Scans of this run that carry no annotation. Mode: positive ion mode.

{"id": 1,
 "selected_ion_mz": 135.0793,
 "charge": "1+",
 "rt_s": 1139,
 "msms": [[93.0450, 100], [68.0372, 39], [94.0529, 35], [135.0793, 22], [67.0419, 5], [67.0294, 5], [95.0493, 4], [80.0498, 4], [91.0547, 3], [107.0862, 3], [66.0343, 3], [54.0341, 3], [53.0466, 2], [70.0659, 2]]}

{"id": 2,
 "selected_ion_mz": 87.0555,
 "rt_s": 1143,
 "msms": [[70.0654, 100], [87.0561, 10], [53.0394, 7]]}

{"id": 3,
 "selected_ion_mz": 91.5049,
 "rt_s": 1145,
 "msms": [[59.9305, 100], [89.0023, 27], [57.9352, 17], [56.9651, 16], [76.9333, 11], [73.0845, 7], [75.9356, 6], [65.0386, 5]]}

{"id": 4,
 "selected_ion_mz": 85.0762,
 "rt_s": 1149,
 "msms": [[56.9650, 100], [85.0762, 19]]}

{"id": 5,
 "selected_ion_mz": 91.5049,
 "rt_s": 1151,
 "msms": [[59.9305, 100], [56.9651, 59], [89.0023, 21], [57.9350, 18], [76.9334, 10], [75.9356, 9], [58.9330, 7], [58.9612, 5], [65.0389, 4]]}

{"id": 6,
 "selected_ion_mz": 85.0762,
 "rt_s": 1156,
 "msms": [[56.9650, 100], [85.0760, 14], [66.9228, 6]]}

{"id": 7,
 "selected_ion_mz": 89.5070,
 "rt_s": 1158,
 "msms": [[72.9374, 100], [71.9405, 36], [55.9346, 32], [74.9978, 16], [87.0042, 16], [54.9378, 12], [65.9926, 4]]}

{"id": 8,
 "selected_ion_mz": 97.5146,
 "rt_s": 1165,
 "msms": [[55.9347, 100], [56.0498, 16], [55.0544, 6], [70.0651, 6]]}

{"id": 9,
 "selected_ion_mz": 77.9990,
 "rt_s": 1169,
 "msms": [[72.9374, 100], [55.9346, 36], [71.9406, 7], [57.6293, 4], [61.2351, 4], [67.6293, 3]]}

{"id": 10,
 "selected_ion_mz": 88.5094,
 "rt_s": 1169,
 "msms": [[70.9421, 100], [53.9393, 32], [86.0065, 23], [77.0014, 3]]}

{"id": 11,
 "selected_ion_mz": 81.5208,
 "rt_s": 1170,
 "msms": [[56.9651, 100], [67.5102, 13], [76.5156, 11], [58.5049, 5], [79.0543, 4], [54.1634, 2], [64.3267, 2], [78.8590, 2]]}

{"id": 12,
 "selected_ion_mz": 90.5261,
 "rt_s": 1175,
 "msms": [[72.9374, 100], [57.9351, 80], [55.9347, 37], [73.9379, 29], [56.9651, 24], [88.0045, 22], [56.9352, 11], [87.0044, 8], [72.0812, 8], [74.9376, 6], [60.0447, 3], [84.9458, 3], [77.9995, 2], [55.0416, 2]]}

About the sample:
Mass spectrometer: Orbitrap Fusion Lumos
Study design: Aryl hydrocarbon receptor modulators were sought in white button mushrooms.
Preparation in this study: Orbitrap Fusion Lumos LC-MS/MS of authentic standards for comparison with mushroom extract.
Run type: standard
Material: 2,2-dithiobis(benzothiazole)
Title: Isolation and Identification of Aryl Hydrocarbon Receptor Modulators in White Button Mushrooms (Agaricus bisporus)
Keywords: AHR receptor, White botton mushroom, mass spectrometry
